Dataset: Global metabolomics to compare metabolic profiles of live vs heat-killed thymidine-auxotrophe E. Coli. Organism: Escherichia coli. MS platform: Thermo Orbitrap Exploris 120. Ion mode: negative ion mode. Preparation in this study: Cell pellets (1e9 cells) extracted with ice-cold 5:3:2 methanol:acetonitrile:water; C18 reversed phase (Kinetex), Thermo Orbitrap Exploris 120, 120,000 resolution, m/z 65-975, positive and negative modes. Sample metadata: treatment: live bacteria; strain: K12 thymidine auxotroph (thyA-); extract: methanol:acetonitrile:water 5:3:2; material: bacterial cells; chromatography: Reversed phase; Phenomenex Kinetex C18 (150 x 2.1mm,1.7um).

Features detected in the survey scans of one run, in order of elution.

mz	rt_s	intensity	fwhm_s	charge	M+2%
365.253	211	4.2e5	3	-	-
367.249	211	2.1e5	4	-	-
815.494	211	1.8e5	12	1	-
197.077	211	1.2e5	13	-	-
157.863	211	1.1e5	1	-	-
523.217	211	9.5e4	2	-	-
240.077	211	9.0e4	1	-	-
281.044	211	8.6e4	7	-	-
794.581	211	6.8e4	2	-	-
367.246	212	3.1e5	13	-	-
154.869	212	1.4e5	4	-	-
604.355	212	1.0e5	2	-	-
587.323	212	9.5e4	3	-	-
404.141	212	8.8e4	3	-	-
816.449	212	7.8e4	2	-	-
336.966	212	1.4e5	12	-	-
339.230	212	1.3e5	3	-	-
751.540	212	1.3e5	4	-	-
160.911	212	8.3e4	4	-	-
307.195	212	8.0e4	2	-	-
513.339	212	7.5e4	2	-	-
662.378	212	7.0e4	2	-	-
361.278	212	8.1e4	2	-	-
180.034	212	7.5e4	3	-	-
275.059	212	6.6e4	2	-	-
846.595	212	6.2e4	2	-	-
703.592	212	2.4e5	4	-	-
371.138	212	7.2e4	2	-	-
83.025	213	3.7e5	2	-	-
75.617	213	2.9e5	44	-	-
344.170	213	2.4e5	2	1	-
429.245	213	1.1e5	6	-	-
817.493	213	1.0e5	2	-	-
365.292	213	1.0e5	2	-	-
573.332	213	8.9e4	2	-	-
523.341	213	8.6e4	2	-	-
706.552	213	8.2e4	3	-	-
169.640	213	6.9e4	2	-	-
704.487	213	1.5e5	13	-	-
501.248	213	1.1e5	2	-	-
149.995	213	1.1e5	8	-	-
510.389	213	9.3e4	3	-	-
667.314	213	7.5e4	4	-	-
797.556	213	1.1e5	11	-	-
229.067	213	1.0e5	3	-	-
801.565	214	1.0e5	4	-	-
137.941	214	7.7e4	2	-	-
752.636	214	7.6e4	3	-	-
340.203	214	7.3e4	1	-	-
744.548	214	1.2e5	5	-	-
355.029	214	1.0e5	2	-	-
611.329	214	9.7e4	4	-	-
159.942	214	7.3e4	2	-	-
829.566	214	7.1e4	3	-	-
728.499	214	6.5e4	2	-	-
705.570	214	2.0e5	5	-	-
444.261	214	1.9e5	2	-	-
402.143	214	1.6e5	4	-	-
759.528	214	1.1e5	6	-	-
365.235	214	1.0e5	2	-	-
677.587	214	3.1e5	7	-	-
694.270	214	1.8e5	10	-	-
509.393	214	1.4e5	2	-	-
169.389	214	1.3e5	5	-	-
694.547	214	1.2e5	4	-	-
72.993	214	1.2e5	9	-	-
513.303	214	1.0e5	5	-	-
778.558	214	9.2e4	2	-	-
834.509	214	8.9e4	2	-	-
319.241	215	6.2e5	3	1	38
673.481	215	5.3e5	4	-	-
715.423	215	2.2e5	2	-	-
423.145	215	2.1e5	5	-	-
239.094	215	1.2e5	2	-	-
538.396	215	1.2e5	9	-	-
715.511	215	1.0e5	5	-	-
179.071	215	9.2e4	3	-	-
145.027	215	8.8e4	1	-	-
281.129	215	8.5e4	7	-	-
379.252	215	3.6e5	3	-	-
91.317	215	2.2e5	5	-	-
816.496	215	1.3e5	5	-	-
389.293	215	1.2e5	2	-	-
138.890	215	9.9e4	2	-	-
415.292	215	9.9e4	5	-	-
339.230	215	1.3e5	7	-	-
630.370	215	1.1e5	4	-	-
589.469	215	1.1e5	2	-	-
162.866	215	9.5e4	2	-	-
425.286	215	7.7e4	2	-	-
127.897	215	6.6e4	3	-	-
729.527	215	1.1e5	2	-	-
379.083	215	1.1e5	2	-	-
793.400	215	8.4e4	3	-	-
97.328	215	6.6e4	8	-	-
369.268	216	4.7e5	12	-	-
674.485	216	2.6e5	4	1	-
833.505	216	1.2e5	10	-	-
336.966	216	1.1e5	8	-	-
677.598	216	1.0e5	2	-	-
757.656	216	9.7e4	2	-	-
349.090	216	4.6e5	47	-	-
277.068	216	1.6e5	10	-	-
790.456	216	8.5e4	2	-	-
127.841	216	8.0e4	12	-	-
171.048	216	7.6e4	4	-	-
687.561	216	7.6e4	4	-	-
753.590	216	1.0e5	15	-	-
821.567	216	9.7e4	4	-	-
411.270	216	6.4e4	2	-	-
511.334	216	1.3e5	2	-	-
748.623	216	7.7e4	5	-	-
169.640	216	6.8e4	4	-	-
445.256	217	2.2e5	10	-	-
75.009	217	1.4e5	3	-	-
573.332	217	1.2e5	4	-	-
547.235	217	1.0e5	3	-	-
817.452	217	7.5e4	2	-	-
729.599	217	7.0e4	3	-	-
361.278	217	1.1e5	1	-	-
407.060	217	1.0e5	5	-	-
584.401	217	9.8e4	4	-	-
118.927	217	4.2e5	2	-	-
713.426	217	3.1e5	27	-	-
759.508	217	2.7e5	20	-	-
136.893	217	2.1e5	2	-	-
91.317	217	2.0e5	6	-	-
726.501	217	1.5e5	22	-	-
365.239	217	1.3e5	5	-	-
351.087	217	1.2e5	19	-	-
596.348	217	1.2e5	2	-	-
615.371	217	1.1e5	7	-	-
413.231	217	1.0e5	4	-	-
145.027	217	6.4e4	2	-	-
275.071	218	3.6e5	22	-	-
740.516	218	1.2e5	21	-	-
707.557	218	1.0e5	3	-	-
595.371	218	1.0e5	3	-	-
82.972	218	8.7e4	2	-	-
728.499	218	8.0e4	4	-	-
525.374	218	4.7e5	37	-	-
509.384	218	3.7e5	7	-	-
754.550	218	1.8e5	29	1	-
355.029	218	1.1e5	2	-	-
790.456	218	1.1e5	5	-	-
351.069	218	1.1e5	9	-	-
529.297	218	9.7e4	8	-	-
208.935	218	7.4e4	2	-	-
899.623	218	7.2e4	2	-	-
118.927	218	4.8e5	2	-	-
278.050	218	4.0e5	42	-	-
652.518	218	2.1e5	11	-	-
134.897	218	1.9e5	2	-	-
827.566	218	1.6e5	26	-	-
438.308	218	1.3e5	5	-	-
218.941	218	9.2e4	6	-	-
145.033	218	7.0e4	1	-	-
361.110	218	6.9e4	6	-	-
799.555	218	6.8e4	2	-	-
365.250	218	4.7e5	5	-	-
439.301	218	2.4e5	21	-	-
509.342	218	1.3e5	3	-	-
135.902	218	1.1e5	10	-	-
702.540	218	1.1e5	2	-	-
151.874	218	8.2e4	6	-	-
453.317	218	7.7e4	2	-	-
381.240	219	2.1e5	25	-	-
157.863	219	1.5e5	8	-	-
694.547	219	1.3e5	5	-	-
419.169	219	1.0e5	2	-	-
159.939	219	3.7e5	12	-	-
573.323	219	1.8e5	3	-	-
587.324	219	1.2e5	3	-	-
824.647	219	1.2e5	7	-	-
348.093	219	1.1e5	3	-	-
656.458	219	5.4e5	45	-	-
581.401	219	4.1e5	41	-	-
705.581	219	4.0e5	12	-	-
127.341	219	1.6e5	2	-	-
730.503	219	1.3e5	8	-	-
114.949	219	1.2e5	11	-	-
134.897	219	2.1e5	2	-	-
161.100	219	1.0e5	4	-	-
425.071	219	8.3e4	2	-	-
202.997	219	8.3e4	2	-	-
169.888	219	6.0e4	4	-	-
370.262	220	5.3e5	65	-	-
509.387	220	3.7e5	5	-	-
341.044	220	1.6e5	13	-	-
345.174	220	1.5e5	5	-	-
534.354	220	1.4e5	6	-	-
351.231	220	1.3e5	14	-	-
448.239	220	1.0e5	2	-	-
156.866	220	1.0e5	4	-	-
690.571	220	1.0e5	3	-	-
501.247	220	9.8e4	3	-	-
404.139	220	9.0e4	2	-	-
444.261	220	2.2e5	9	-	-
118.016	220	1.3e5	14	-	-
493.188	220	1.2e5	3	-	-
